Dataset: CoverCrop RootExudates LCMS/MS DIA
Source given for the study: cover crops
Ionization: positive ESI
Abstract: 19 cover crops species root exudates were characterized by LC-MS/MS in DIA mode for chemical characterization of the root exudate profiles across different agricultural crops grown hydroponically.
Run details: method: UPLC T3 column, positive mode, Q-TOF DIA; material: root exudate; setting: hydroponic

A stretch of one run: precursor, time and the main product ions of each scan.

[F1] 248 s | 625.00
86.0972 / 15
91.0550 / 13
112.1130 / 11
120.0815 / 19
128.0511 / 13
146.0610 / 14
160.0756 / 17
163.0264 / 12
175.1192 / 24
184.0739 / 14
191.0207 / 18
207.0664 / 28
211.0510 / 17
229.1180 / 16
369.1198 / 12
383.1128 / 21
427.1941 / 20
447.1435 / 31
475.3256 / 47
476.3283 / 12
479.2190 / 21
496.2449 / 100
497.2478 / 27
510.2249 / 13
526.1317 / 18
565.2840 / 46
566.2897 / 13
606.3826 / 21

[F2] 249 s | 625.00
86.0971 / 9
91.0546 / 8
115.0548 / 7
117.0586 / 7
120.0811 / 13
130.0521 / 10
146.0609 / 9
160.0760 / 12
175.1193 / 14
184.0735 / 7
207.0663 / 18
211.0513 / 11
229.1172 / 11
275.0569 / 7
287.0571 / 7
325.1083 / 8
383.1139 / 13
447.1440 / 21
448.1471 / 8
475.3263 / 39
476.3295 / 8
478.2371 / 9
479.2200 / 20
496.2447 / 100
497.2472 / 28
498.2509 / 7
565.2836 / 14
606.3836 / 14

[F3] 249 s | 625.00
86.0972 / 8
91.0547 / 6
112.1123 / 6
117.0582 / 7
120.0811 / 12
130.0504 / 9
146.0611 / 7
160.0761 / 10
175.1188 / 12
207.0658 / 14
211.0513 / 9
229.1194 / 6
275.0557 / 6
325.1081 / 7
351.0902 / 6
369.1181 / 7
383.1136 / 10
408.1444 / 6
447.1425 / 12
475.3255 / 27
476.3284 / 6
478.2361 / 10
479.2195 / 20
480.2219 / 6
496.2446 / 100
497.2477 / 27
498.2491 / 8
606.3824 / 10

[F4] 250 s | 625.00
86.0969 / 11
91.0545 / 9
112.1124 / 9
115.0548 / 8
117.0594 / 11
120.0814 / 18
128.0502 / 7
130.0532 / 18
146.0600 / 9
155.0633 / 8
160.0763 / 15
175.1187 / 16
207.0659 / 20
211.0512 / 11
212.1285 / 9
287.0561 / 7
325.1084 / 9
369.1173 / 8
383.1137 / 13
447.1437 / 9
473.1648 / 7
475.3257 / 23
478.2363 / 10
479.2199 / 22
496.2448 / 100
497.2467 / 29
525.2893 / 8
606.3835 / 10

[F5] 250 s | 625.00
86.0967 / 19
91.0546 / 13
115.0551 / 13
117.0588 / 20
120.0812 / 28
128.0525 / 17
130.0521 / 28
145.0533 / 13
146.0610 / 16
160.0758 / 28
175.1195 / 28
184.0726 / 15
207.0664 / 35
211.0509 / 20
212.1280 / 16
275.0560 / 13
287.0573 / 15
369.1188 / 13
383.1133 / 24
436.2228 / 18
475.3255 / 17
479.2193 / 22
496.2457 / 100
497.2479 / 29
517.2656 / 13
525.2881 / 42
539.2669 / 14
606.3832 / 14

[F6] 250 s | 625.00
86.0966 / 21
91.0543 / 15
115.0545 / 15
117.0580 / 23
120.0813 / 29
128.0515 / 18
130.0525 / 26
145.0515 / 13
146.0603 / 16
160.0765 / 31
175.1187 / 28
184.0726 / 13
185.1649 / 13
207.0664 / 35
211.0518 / 23
212.1275 / 12
275.0570 / 13
287.0555 / 15
369.1197 / 16
383.1126 / 22
436.2225 / 22
473.1627 / 18
496.2445 / 51
497.2471 / 15
517.2666 / 13
525.2886 / 100
526.2913 / 24
539.2682 / 20

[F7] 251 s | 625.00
86.0964 / 9
91.0545 / 8
112.1125 / 7
115.0549 / 7
117.0583 / 15
120.0809 / 17
128.0493 / 8
130.0503 / 8
145.0538 / 10
146.0611 / 10
160.0759 / 17
175.1190 / 16
184.0726 / 7
207.0665 / 22
211.0524 / 13
275.0556 / 7
287.0556 / 8
369.1175 / 8
383.1136 / 15
436.2235 / 11
473.1605 / 6
496.2460 / 14
517.2698 / 6
525.2881 / 100
526.2913 / 22
539.2686 / 12
541.2622 / 9
606.3832 / 7

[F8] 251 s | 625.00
86.0967 / 7
91.0547 / 6
112.1124 / 6
115.0541 / 6
117.0578 / 11
120.0811 / 11
128.0497 / 6
133.0869 / 6
145.0523 / 7
146.0604 / 7
160.0758 / 13
175.1190 / 12
184.0732 / 6
207.0660 / 15
211.0516 / 10
275.0571 / 5
287.0558 / 5
369.1190 / 6
383.1129 / 11
436.2239 / 6
496.2456 / 6
498.2342 / 6
525.2880 / 100
526.2914 / 22
527.2943 / 5
539.2679 / 9
541.2623 / 8
620.3977 / 6

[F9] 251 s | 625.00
86.0965 / 5
91.0544 / 5
117.0578 / 12
120.0807 / 9
128.0506 / 6
129.0604 / 5
133.0865 / 5
145.0516 / 6
146.0603 / 6
160.0758 / 13
175.1189 / 10
207.0658 / 13
211.0517 / 7
275.0562 / 5
286.1755 / 6
287.0569 / 5
356.0987 / 5
369.1183 / 5
377.2142 / 5
383.1125 / 10
391.1941 / 5
496.2452 / 5
525.2880 / 100
526.2908 / 23
539.2665 / 8
541.2614 / 7
606.3828 / 5
620.4012 / 5

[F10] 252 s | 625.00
86.0968 / 4
89.0392 / 5
112.1123 / 4
117.0579 / 14
120.0809 / 7
128.0500 / 7
129.0573 / 4
133.0862 / 5
145.0525 / 7
146.0603 / 5
160.0760 / 14
175.1183 / 9
184.0738 / 5
207.0664 / 12
211.0515 / 6
286.1764 / 8
287.0561 / 4
369.1182 / 5
377.2144 / 6
383.1134 / 9
435.2209 / 5
525.2885 / 100
526.2919 / 22
527.2933 / 5
539.2672 / 8
541.2626 / 8
567.3502 / 6
620.3988 / 7

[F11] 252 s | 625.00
86.0973 / 5
89.0390 / 5
117.0583 / 16
120.0808 / 7
128.0490 / 6
129.0577 / 5
133.0863 / 5
145.0522 / 9
146.0604 / 7
160.0760 / 15
170.0480 / 4
175.1185 / 9
184.0747 / 5
207.0667 / 13
211.0509 / 5
286.1768 / 9
287.0563 / 5
369.1176 / 5
377.2143 / 6
383.1139 / 10
391.1935 / 6
435.2209 / 7
525.2883 / 100
526.2915 / 23
539.2689 / 8
541.2633 / 8
567.3500 / 8
620.3994 / 7

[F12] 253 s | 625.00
86.0969 / 4
117.0589 / 13
120.0815 / 7
128.0509 / 6
129.0599 / 5
133.0866 / 6
145.0530 / 7
146.0604 / 6
160.0764 / 13
175.1191 / 8
184.0735 / 4
207.0662 / 13
211.0506 / 5
286.1765 / 10
287.0554 / 4
356.0990 / 4
369.1194 / 5
377.2151 / 7
383.1133 / 9
391.1933 / 6
435.2216 / 6
525.2886 / 100
526.2916 / 23
527.2910 / 4
539.2697 / 7
541.2628 / 8
567.3505 / 9
620.3989 / 7

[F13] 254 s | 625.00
86.0970 / 5
117.0585 / 8
120.0816 / 5
128.0510 / 6
133.0874 / 6
139.0735 / 7
145.0533 / 9
146.0599 / 6
160.0760 / 17
175.1192 / 6
207.0659 / 12
211.1450 / 6
229.1352 / 5
255.1218 / 6
286.1758 / 18
377.2153 / 10
383.1137 / 7
391.1938 / 8
525.2883 / 100
526.2917 / 22
539.2677 / 9
540.2646 / 6
541.2616 / 8
567.3500 / 16
582.1591 / 7
620.3998 / 18
621.4021 / 6
622.2964 / 6

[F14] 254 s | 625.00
117.0587 / 23
120.0810 / 13
128.0520 / 17
130.0653 / 13
135.0811 / 14
139.0732 / 19
145.0533 / 25
146.0604 / 14
160.0758 / 46
175.1187 / 16
207.0663 / 31
229.1358 / 20
254.1152 / 17
255.1222 / 17
275.1403 / 22
286.1763 / 43
356.0981 / 15
377.2147 / 19
383.1143 / 17
391.1942 / 22
525.2892 / 100
526.2919 / 24
539.2678 / 16
567.3506 / 37
582.1590 / 21
620.4001 / 41
621.4023 / 13
622.2986 / 15

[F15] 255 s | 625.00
117.0581 / 56
128.0510 / 35
130.0646 / 30
135.0806 / 32
139.0734 / 47
145.0530 / 58
146.0594 / 28
160.0760 / 100
175.1197 / 32
207.0663 / 71
229.1355 / 49
254.1161 / 44
255.1221 / 41
275.1400 / 56
286.1395 / 28
286.1755 / 56
356.0992 / 45
369.1211 / 25
377.2146 / 34
381.1348 / 26
383.1137 / 32
387.1168 / 26
391.1944 / 42
525.2877 / 60
567.3503 / 50
582.1586 / 47
609.3093 / 26
620.3997 / 77

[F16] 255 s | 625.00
117.0580 / 48
128.0508 / 34
129.0575 / 22
130.0644 / 28
135.0809 / 34
139.0732 / 51
145.0528 / 54
146.0594 / 22
149.0232 / 19
160.0757 / 100
175.1186 / 26
207.0657 / 62
229.1345 / 48
254.1152 / 49
255.1222 / 44
275.1393 / 54
286.1410 / 32
286.1776 / 22
356.0987 / 34
377.2143 / 39
383.1126 / 25
391.1935 / 35
421.2412 / 21
567.3491 / 24
582.1583 / 43
609.3085 / 28
620.3990 / 63
621.4012 / 21

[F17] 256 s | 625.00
117.0577 / 45
120.0811 / 20
128.0509 / 32
129.0589 / 23
130.0648 / 28
135.0807 / 32
139.0732 / 49
145.0533 / 54
146.0602 / 24
149.0237 / 27
160.0759 / 100
175.1194 / 27
207.0660 / 53
229.1344 / 60
254.1151 / 49
255.1219 / 48
275.1397 / 66
286.1415 / 35
356.0985 / 19
365.1217 / 30
377.2143 / 41
383.1127 / 24
391.1935 / 27
429.2348 / 28
582.1594 / 44
609.3077 / 32
620.3998 / 63
621.4037 / 21

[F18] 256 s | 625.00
117.0584 / 44
128.0505 / 27
129.0585 / 24
130.0644 / 29
135.0813 / 27
139.0733 / 43
145.0527 / 43
146.0596 / 24
148.0756 / 21
149.0234 / 39
160.0759 / 100
175.1191 / 29
207.0656 / 47
229.1340 / 79
254.1147 / 40
255.1223 / 39
275.1391 / 99
286.1421 / 30
365.1209 / 76
377.2145 / 36
383.1133 / 24
391.1945 / 22
429.2342 / 33
531.8311 / 29
582.1589 / 48
609.3088 / 35
620.3989 / 84
621.4021 / 27

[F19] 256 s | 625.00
117.0583 / 19
128.0511 / 19
130.0630 / 18
139.0731 / 17
145.0540 / 22
146.0594 / 15
148.0759 / 15
149.0237 / 31
160.0757 / 56
175.1185 / 20
184.0738 / 14
207.0657 / 32
229.1339 / 63
254.1147 / 16
255.1216 / 17
275.1392 / 73
365.1207 / 100
366.1241 / 18
377.2146 / 20
383.1125 / 17
429.2339 / 28
496.2434 / 15
531.8306 / 25
532.3328 / 15
582.1584 / 50
609.3095 / 27
620.3994 / 77
621.4019 / 25

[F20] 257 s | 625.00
117.0585 / 8
120.0806 / 9
121.0287 / 8
128.0507 / 10
130.0659 / 9
145.0527 / 9
146.0601 / 11
149.0237 / 20
160.0756 / 23
175.1184 / 13
207.0661 / 17
229.1338 / 27
275.1392 / 32
365.1210 / 100
366.1253 / 18
377.2140 / 10
383.1124 / 11
391.1941 / 8
429.2343 / 21
482.2949 / 9
496.2438 / 11
531.8315 / 17
532.3326 / 10
582.1586 / 51
583.1617 / 15
609.3082 / 17
620.3989 / 58
621.4022 / 18

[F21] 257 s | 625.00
120.0811 / 7
128.0500 / 7
130.0648 / 6
146.0604 / 8
149.0236 / 15
160.0756 / 14
175.1192 / 10
207.0661 / 13
229.1349 / 10
254.2115 / 6
275.1389 / 11
328.1871 / 9
358.0901 / 6
365.1212 / 100
366.1248 / 17
377.2148 / 9
383.1133 / 8
391.1937 / 8
429.2340 / 14
496.2452 / 9
508.2979 / 6
531.8323 / 12
532.3329 / 8
582.1586 / 53
583.1621 / 15
609.3085 / 16
620.3996 / 48
621.4032 / 16

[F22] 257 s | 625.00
120.0807 / 5
121.0286 / 6
128.0506 / 6
130.0642 / 6
146.0607 / 7
149.0234 / 17
160.0757 / 9
175.1190 / 8
207.0660 / 12
254.2126 / 7
328.1868 / 12
358.0909 / 5
365.1210 / 100
366.1248 / 18
377.2147 / 8
383.1132 / 7
391.1934 / 6
424.2331 / 5
429.2354 / 8
496.2440 / 8
508.2975 / 8
531.8313 / 8
582.1583 / 43
583.1624 / 12
609.3087 / 19
610.3135 / 5
620.3993 / 40
621.4026 / 12

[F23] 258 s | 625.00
112.1127 / 5
120.0815 / 4
121.0291 / 8
128.0494 / 4
130.0636 / 6
146.0608 / 6
149.0236 / 19
160.0760 / 7
175.1187 / 8
204.9820 / 5
207.0664 / 12
254.2122 / 5
328.1866 / 15
365.1210 / 100
366.1255 / 17
369.1182 / 4
377.2143 / 8
383.1132 / 7
424.2327 / 6
429.2339 / 4
496.2439 / 8
508.2997 / 12
582.1588 / 29
583.1630 / 8
609.3094 / 20
610.3139 / 6
620.3994 / 39
621.4020 / 12

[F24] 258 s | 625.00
91.0546 / 4
112.1124 / 6
121.0290 / 7
128.0502 / 4
130.0642 / 6
146.0601 / 5
149.0240 / 21
160.0758 / 7
175.1190 / 7
204.9820 / 6
207.0665 / 12
316.1811 / 6
326.1301 / 4
328.1870 / 20
365.1214 / 100
366.1250 / 17
377.2139 / 5
383.1138 / 7
424.2340 / 10
475.3256 / 4
496.2453 / 7
508.2999 / 17
509.3020 / 4
582.1583 / 18
583.1646 / 6
609.3099 / 14
620.3997 / 46
621.4028 / 15

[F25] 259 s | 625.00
91.0550 / 4
112.1126 / 6
121.0284 / 6
146.0599 / 5
149.0237 / 16
160.0766 / 7
175.1187 / 7
204.9814 / 5
207.0664 / 11
316.1777 / 5
328.1872 / 25
329.1891 / 5
365.1208 / 100
366.1243 / 16
369.1196 / 4
383.1129 / 7
393.1170 / 4
424.2327 / 9
475.3253 / 4
496.2433 / 4
508.2992 / 17
509.3023 / 4
582.1586 / 11
598.4172 / 5
609.3102 / 7
620.3995 / 55
621.4030 / 18
622.2950 / 4

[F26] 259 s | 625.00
91.0546 / 4
112.1123 / 5
117.0586 / 4
120.0813 / 3
121.0291 / 4
129.0555 / 3
130.0649 / 5
146.0607 / 4
149.0240 / 10
160.0759 / 6
175.1193 / 6
207.0664 / 9
231.1350 / 4
316.1793 / 4
328.1871 / 28
329.1894 / 5
365.1214 / 100
366.1251 / 17
369.1174 / 4
383.1133 / 6
424.2334 / 6
475.3267 / 5
508.2997 / 13
582.1588 / 9
598.4179 / 5
620.4001 / 50
621.4028 / 15
622.2968 / 5

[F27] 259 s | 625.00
91.0546 / 3
112.1127 / 3
117.0578 / 4
120.0810 / 3
128.0520 / 4
129.0533 / 3
130.0645 / 6
146.0601 / 4
149.0247 / 5
160.0762 / 6
175.1190 / 5
207.0664 / 7
231.1343 / 3
328.1872 / 25
329.1898 / 4
365.1212 / 100
365.3147 / 3
366.1251 / 17
369.1203 / 3
383.1127 / 5
475.3253 / 5
508.2996 / 8
582.1586 / 8
583.1624 / 3
598.4187 / 4
620.3998 / 36
621.4025 / 12
622.2969 / 6

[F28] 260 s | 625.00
91.0549 / 2
117.0586 / 3
128.0510 / 3
129.0534 / 3
130.0641 / 5
146.0612 / 3
149.0240 / 2
160.0764 / 4
175.1191 / 3
207.0659 / 5
231.1350 / 2
277.0694 / 3
328.1876 / 16
329.1902 / 3
365.1214 / 100
365.3146 / 3
366.1252 / 18
367.1272 / 3
383.1143 / 4
475.3262 / 4
508.2999 / 5
569.3137 / 4
582.1590 / 9
583.1624 / 3
598.4171 / 3
620.3996 / 24
621.4037 / 8
622.2968 / 3

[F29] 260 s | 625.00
117.0585 / 3
128.0506 / 2
129.0547 / 3
130.0651 / 4
146.0602 / 3
149.0235 / 2
160.0764 / 3
175.1184 / 3
207.0666 / 5
277.0696 / 3
328.1868 / 10
365.1214 / 100
365.3145 / 4
366.1244 / 19
367.1266 / 3
383.1123 / 3
475.3254 / 2
508.2990 / 5
569.3141 / 9
570.3171 / 2
582.1583 / 8
583.1639 / 2
598.4188 / 3
620.3994 / 21
621.4021 / 7
622.2947 / 2

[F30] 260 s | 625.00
117.0587 / 3
128.0506 / 2
129.0542 / 3
130.0647 / 3
146.0602 / 3
149.0234 / 2
160.0768 / 3
175.1187 / 3
207.0659 / 4
277.0698 / 3
328.1874 / 6
365.1217 / 100
365.3149 / 4
366.1254 / 18
367.1270 / 3
369.1203 / 2
376.1019 / 2
383.1138 / 4
508.2998 / 8
509.3039 / 2
569.3148 / 18
570.3174 / 5
582.1588 / 7
583.2941 / 2
598.4184 / 3
620.4000 / 25
621.4032 / 8
